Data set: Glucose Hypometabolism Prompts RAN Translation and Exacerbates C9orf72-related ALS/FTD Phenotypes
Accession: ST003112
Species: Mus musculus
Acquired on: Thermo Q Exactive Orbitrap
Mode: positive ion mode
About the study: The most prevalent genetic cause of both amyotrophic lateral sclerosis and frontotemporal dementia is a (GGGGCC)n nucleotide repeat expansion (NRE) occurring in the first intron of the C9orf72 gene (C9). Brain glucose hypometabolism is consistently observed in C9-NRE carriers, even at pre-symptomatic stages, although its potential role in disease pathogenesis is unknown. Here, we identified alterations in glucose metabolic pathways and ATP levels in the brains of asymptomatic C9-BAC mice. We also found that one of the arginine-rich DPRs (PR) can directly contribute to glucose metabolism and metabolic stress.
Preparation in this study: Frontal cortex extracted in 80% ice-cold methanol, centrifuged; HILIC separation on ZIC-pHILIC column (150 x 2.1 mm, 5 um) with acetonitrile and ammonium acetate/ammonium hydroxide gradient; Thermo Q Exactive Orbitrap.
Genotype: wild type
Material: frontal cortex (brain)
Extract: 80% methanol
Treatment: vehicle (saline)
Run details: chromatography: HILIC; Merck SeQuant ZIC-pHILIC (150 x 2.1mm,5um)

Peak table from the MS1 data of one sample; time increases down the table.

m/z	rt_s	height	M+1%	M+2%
260.257	234	2.8e4	-	-
141.102	236	4.3e5	8	-
188.091	236	3.6e4	-	-
192.103	236	3.5e4	-	-
218.153	236	3.0e4	-	-
185.128	237	2.7e4	-	-
147.091	239	3.0e4	-	-
140.070	240	3.8e4	-	-
173.091	240	3.6e4	-	-
152.081	240	2.7e4	-	-
266.210	241	4.9e5	-	-
202.216	241	5.9e4	-	-
189.072	241	3.1e4	-	-
193.108	241	3.1e4	-	-
200.127	241	2.8e4	-	-
267.213	245	8.9e4	-	-
118.122	247	2.1e5	8	-
192.137	247	8.6e4	-	-
246.242	247	3.8e4	-	-
152.106	247	2.9e4	-	-
228.137	248	2.5e4	-	-
140.081	249	1.6e5	-	-
207.133	251	3.4e5	8	-
143.081	251	9.2e4	-	-
125.107	251	6.9e4	-	-
188.143	251	4.1e4	-	-
209.200	251	2.7e4	-	-
229.115	251	2.6e4	-	-
256.132	252	8.7e4	19	-
157.169	255	4.0e4	-	-
296.221	255	3.8e4	-	-
100.039	256	4.6e4	-	-
191.121	256	4.6e4	-	-
138.127	256	3.9e4	-	-
170.080	258	6.1e4	-	-
164.143	259	4.0e5	13	-
136.112	259	1.7e5	11	-
134.081	259	6.4e4	-	-
358.205	259	3.3e4	-	-
149.070	260	1.1e5	-	-
252.195	262	2.5e5	19	-
75.055	262	2.6e4	-	-
174.148	263	1.2e5	14	-
199.079	263	6.1e4	-	-
252.108	264	3.1e5	-	-
160.096	264	3.9e4	-	-
132.065	264	2.7e4	-	-
329.214	266	5.2e4	-	-
217.154	266	3.8e4	-	-
130.153	267	2.9e4	-	-
253.111	268	3.1e4	-	-
204.137	268	2.6e4	-	-
328.210	270	2.9e5	-	-
206.991	270	4.4e4	-	-
162.127	271	9.1e4	-	-
178.107	271	2.7e4	-	-
162.008	272	3.6e4	-	-
178.122	274	3.2e5	11	-
167.081	274	8.5e4	-	-
142.086	275	7.9e4	-	-
130.153	275	6.2e4	-	-
122.060	275	5.7e4	-	-
214.122	275	2.9e4	-	-
200.138	278	3.1e4	-	-
116.070	279	3.9e5	5	-
250.179	279	7.3e4	-	-
145.097	279	5.9e4	-	-
166.122	279	3.9e4	-	-
204.994	280	7.6e4	-	-
139.017	280	2.7e4	-	-
130.154	282	9.7e4	-	-
131.156	282	5.8e4	-	-
127.050	282	3.3e4	-	-
176.143	283	5.3e4	-	-
121.064	283	3.2e4	-	-
194.153	284	3.7e5	14	-
244.153	284	8.4e4	-	-
186.127	284	5.8e4	-	-
202.143	284	4.1e4	-	-
249.143	284	3.1e4	-	-
130.167	284	2.5e4	-	-
199.079	286	5.8e4	-	-
125.090	286	5.1e4	-	-
155.154	286	4.5e4	-	-
266.137	286	3.9e4	-	-
151.130	286	3.2e4	-	-
156.998	286	3.2e4	-	-
184.107	286	2.5e4	-	-
319.063	287	4.0e4	-	-
138.066	287	2.7e4	-	-
191.153	287	2.5e4	-	-
297.081	288	1.0e5	-	-
244.932	288	3.0e4	-	-
161.117	288	2.6e4	-	-
155.070	290	2.7e5	9	-
162.075	290	4.0e4	-	-
146.081	290	3.9e4	-	-
222.004	290	3.5e4	-	-
247.095	290	3.3e4	-	-
314.179	291	6.7e4	-	-
111.044	291	6.6e4	-	-
279.080	291	6.1e4	-	-
199.096	291	4.3e4	-	-
278.139	291	3.6e4	-	-
140.045	291	3.0e4	-	-
240.101	292	3.2e5	17	-
293.169	292	1.8e5	15	-
284.163	292	1.4e5	24	-
174.127	292	1.1e5	-	-
264.158	292	4.8e4	-	-
266.174	292	3.5e4	-	-
263.153	292	3.1e4	-	-
199.038	292	3.1e4	-	-
252.132	292	3.0e4	-	-
208.990	292	2.9e4	-	-
232.168	294	1.1e5	-	-
208.132	294	3.9e4	-	-
140.001	294	3.3e4	-	-
252.162	294	3.2e4	-	-
233.914	294	3.0e4	-	-
176.139	294	2.9e4	-	-
237.195	294	2.7e4	-	-
176.106	294	2.6e4	-	-
201.138	295	1.6e5	-	-
222.148	295	3.2e4	-	-
377.144	296	7.4e4	24	-
200.106	296	4.7e4	-	-
151.061	296	2.7e4	-	-
195.148	296	2.5e4	-	-
170.128	298	4.2e4	-	-
223.057	298	2.9e4	-	-
210.111	299	1.9e5	-	-
152.070	299	8.8e4	-	-
354.283	299	2.5e4	-	-
251.159	300	2.8e5	-	-
241.048	300	4.9e4	-	-
233.151	300	3.7e4	-	-
168.945	300	3.3e4	-	-
244.226	300	3.2e4	-	-
74.060	301	1.1e5	-	-
144.927	301	6.6e4	-	-
201.086	301	3.6e4	-	-
372.076	303	2.7e5	9	-
415.264	303	7.3e4	-	-
371.079	303	6.6e4	-	-
182.190	303	5.0e4	-	-
157.133	303	4.3e4	-	-
148.111	303	4.2e4	-	-
188.200	303	4.0e4	-	-
185.114	303	3.2e4	-	-
468.181	303	2.8e4	-	-
188.127	304	7.9e4	-	-
139.050	304	6.0e4	-	-
494.016	304	4.8e4	-	-
135.054	304	4.3e4	-	-
158.190	304	4.3e4	-	-
183.148	304	3.8e4	-	-
244.169	304	3.6e4	-	-
208.180	304	3.5e4	-	-
106.049	304	3.1e4	-	-
213.122	305	6.2e4	-	-
146.018	305	4.9e4	-	-
145.133	305	4.7e4	-	-
190.107	305	4.4e4	-	-
115.122	305	4.0e4	-	-
389.090	305	3.9e4	-	-
132.101	306	4.7e5	-	-
111.091	306	8.9e4	-	-
154.122	306	7.4e4	-	-
203.138	306	6.0e4	-	-
248.162	306	5.9e4	-	-
143.117	306	5.9e4	-	-
497.179	306	4.1e4	-	-
164.106	308	2.3e5	-	-
218.211	308	1.7e5	-	-
268.045	308	8.3e4	-	-
192.114	308	5.2e4	-	-
71.012	308	4.3e4	-	-
247.159	308	2.6e4	-	-
170.117	309	8.6e4	-	-
390.086	309	8.2e4	-	-
186.148	309	6.4e4	-	-
190.122	309	6.3e4	-	-
193.133	309	6.1e4	-	-
182.031	309	5.2e4	-	-
150.127	310	4.5e5	-	-
564.169	310	1.3e5	-	-
200.164	310	1.1e5	-	-
566.168	310	1.1e5	-	-
268.156	310	1.1e5	-	-
202.179	310	8.0e4	-	-
268.223	310	5.0e4	-	-
198.148	310	2.9e4	-	-
144.138	311	4.5e5	-	-
268.066	311	2.3e5	-	-
73.028	311	1.0e5	-	-
818.264	311	6.7e4	-	-
170.092	311	6.7e4	-	-
136.054	311	6.4e4	-	-
186.112	311	3.7e4	-	-
268.079	312	4.7e5	-	-
268.131	312	4.0e5	-	-
160.132	312	2.5e5	-	-
311.113	312	1.5e5	-	-
186.091	312	1.3e5	-	-
124.112	312	1.2e5	-	-
840.246	312	1.0e5	-	-
96.063	312	8.0e4	-	-
633.166	312	7.4e4	-	-
271.104	312	4.4e4	-	-
133.048	312	3.2e4	-	-
557.180	312	3.1e4	-	-
610.182	313	6.4e4	-	-
603.122	313	4.0e4	-	-
163.128	313	3.5e4	-	-
187.053	313	2.9e4	-	-
565.166	315	4.9e5	-	-
104.070	315	4.2e5	-	-
587.147	315	3.1e5	28	-
542.188	315	3.0e5	-	-
112.086	315	2.9e5	-	-
213.097	315	2.1e5	-	-
119.035	315	1.3e5	-	-
461.178	315	8.3e4	-	-
71.012	315	4.7e4	-	-
561.194	315	3.7e4	-	-
123.057	315	3.4e4	-	-
164.055	315	2.9e4	-	-
544.188	316	2.2e5	-	-
293.102	316	1.8e5	-	-
194.084	316	1.1e5	-	-
116.143	316	8.0e4	-	-
407.096	316	7.8e4	-	-
184.111	316	7.1e4	-	-
142.159	316	4.0e4	-	-
73.027	316	3.2e4	-	-
143.125	316	2.5e4	-	-
268.075	317	3.5e5	-	-
268.071	317	2.7e5	-	-
192.137	317	1.9e5	-	-
586.151	317	1.0e5	-	-
180.101	317	7.5e4	-	-
173.047	317	7.4e4	-	-
234.076	318	5.1e5	-	-
481.185	318	1.1e5	-	-
178.071	318	1.1e5	-	-
172.115	318	7.6e4	-	-
514.190	318	7.3e4	-	-
204.195	318	6.5e4	-	-
236.158	318	4.1e4	-	-
144.174	319	1.4e5	-	-
250.050	319	1.3e5	-	-
268.040	319	1.1e5	-	-
127.086	319	9.7e4	-	-
174.185	319	7.0e4	-	-
186.184	319	6.8e4	-	-
193.133	319	3.0e4	-	-
134.117	321	3.6e5	-	-
230.211	321	1.3e5	-	-
139.049	321	9.2e4	-	-
270.146	322	2.7e5	-	-
136.111	322	2.3e5	-	-
112.050	322	9.7e4	-	-
187.122	322	8.8e4	-	-
216.195	322	8.7e4	-	-
136.021	322	7.3e4	-	-
183.048	322	7.0e4	-	-
228.195	322	6.2e4	-	-
186.148	322	5.6e4	-	-
138.067	322	3.3e4	-	-
181.134	322	2.8e4	-	-
136.056	323	2.1e5	-	-
136.054	323	1.3e5	-	-
268.158	323	8.2e4	-	-
257.112	323	7.9e4	-	-
199.038	323	5.7e4	-	-
251.184	323	5.1e4	-	-
206.153	323	4.9e4	-	-
224.127	323	4.9e4	-	-
258.108	324	1.4e5	-	-
112.112	324	7.0e4	-	-
494.016	324	6.2e4	-	-
146.018	324	4.6e4	-	-
140.143	324	4.5e4	-	-
157.133	324	4.3e4	-	-
164.091	325	4.7e5	-	-
229.154	325	3.9e5	14	-
128.953	325	3.7e5	-	-
347.148	325	2.9e5	-	-
74.096	325	2.6e5	-	-
160.061	325	1.3e5	-	-
136.069	325	1.2e5	-	-
134.096	325	5.0e4	-	-
202.179	325	3.8e4	-	-
276.179	327	1.6e5	-	-
144.927	327	9.1e4	-	-
371.079	327	5.8e4	-	-
238.170	327	4.9e4	-	-
168.945	327	4.6e4	-	-
115.122	327	3.9e4	-	-
669.140	327	3.8e4	-	-
210.086	328	1.0e5	-	-
158.043	328	4.5e4	-	-
113.107	328	3.1e4	-	-
127.061	328	2.6e4	-	-
200.200	328	2.6e4	-	-
166.086	329	1.6e5	-	-
129.102	329	5.9e4	-	-
252.158	329	4.6e4	-	-
611.181	329	2.8e4	-	-
136.111	330	3.5e5	12	-
266.195	330	2.6e5	19	-
136.056	330	2.4e5	-	-
381.161	330	2.2e5	13	-
136.047	330	8.3e4	-	-
253.127	330	6.9e4	-	-
119.035	330	6.7e4	-	-
274.163	330	5.6e4	-	-
211.125	330	5.3e4	-	-
136.071	330	4.9e4	-	-
182.144	330	4.5e4	-	-
125.090	330	4.1e4	-	-
163.086	330	3.7e4	-	-
177.138	330	3.5e4	-	-
185.091	330	3.2e4	-	-
416.039	330	3.1e4	-	-
211.180	330	2.8e4	-	-
256.132	330	2.6e4	-	-
160.096	330	2.5e4	-	-
196.096	332	4.9e5	9	-
136.067	332	2.8e5	19	24
270.153	332	1.0e5	-	-
126.066	332	7.0e4	-	-
188.164	332	3.5e4	-	-
371.165	332	3.3e4	-	-
106.065	332	2.6e4	-	-
173.128	332	2.5e4	-	-
249.120	333	3.8e5	11	-
79.989	333	2.5e4	-	-
140.106	334	2.2e5	-	-
100.039	334	3.0e4	-	-
254.174	335	7.4e4	-	-
164.143	335	6.4e4	-	-
141.065	335	5.7e4	-	-
164.081	335	4.5e4	-	-
355.170	335	3.6e4	-	-
156.101	335	3.2e4	-	-
246.180	335	2.8e4	-	-
170.080	335	2.7e4	-	-
74.096	337	3.0e5	-	-
188.127	337	9.5e4	-	-
170.117	337	6.9e4	-	-
179.117	337	4.6e4	-	-
179.063	337	4.4e4	-	-
213.195	337	3.4e4	-	-
157.169	338	3.0e4	-	-
271.090	339	4.9e4	-	-
110.060	339	3.4e4	-	-
76.039	339	3.0e4	-	-
195.148	339	3.0e4	-	-
199.122	341	1.4e5	-	-
210.133	341	1.2e5	-	-
180.129	341	4.6e4	-	-
438.072	341	4.5e4	-	-
203.138	341	4.2e4	-	-
258.148	341	3.9e4	-	-
301.186	341	3.1e4	-	-
205.063	341	2.8e4	-	-
158.029	342	9.1e4	-	-
173.116	342	3.8e4	-	-
118.065	342	3.5e4	-	-
97.039	342	3.4e4	-	-
127.061	342	2.9e4	-	-
118.122	342	2.7e4	-	-
154.020	342	2.5e4	-	-
177.074	343	3.4e5	8	-
152.021	343	3.1e5	-	-
155.092	343	2.8e5	-	-
86.071	343	1.3e5	-	-
148.042	343	1.1e5	-	-
217.013	343	9.3e4	-	-
248.163	343	6.1e4	-	-
289.046	343	5.6e4	-	-
173.091	343	5.2e4	-	-
218.050	343	3.7e4	-	-
208.127	343	3.6e4	-	-
199.056	343	3.4e4	-	-
253.060	343	3.2e4	-	-
265.079	343	3.1e4	-	-
246.148	343	3.0e4	-	-
262.980	343	2.7e4	-	-
166.072	344	1.9e5	-	-
186.091	344	1.5e5	-	-
114.058	344	1.3e5	-	-
114.075	344	1.0e5	-	-
114.053	344	9.1e4	-	-
104.992	344	8.1e4	-	-
149.070	344	5.8e4	-	-
279.130	344	4.6e4	-	-
219.012	344	4.2e4	-	-
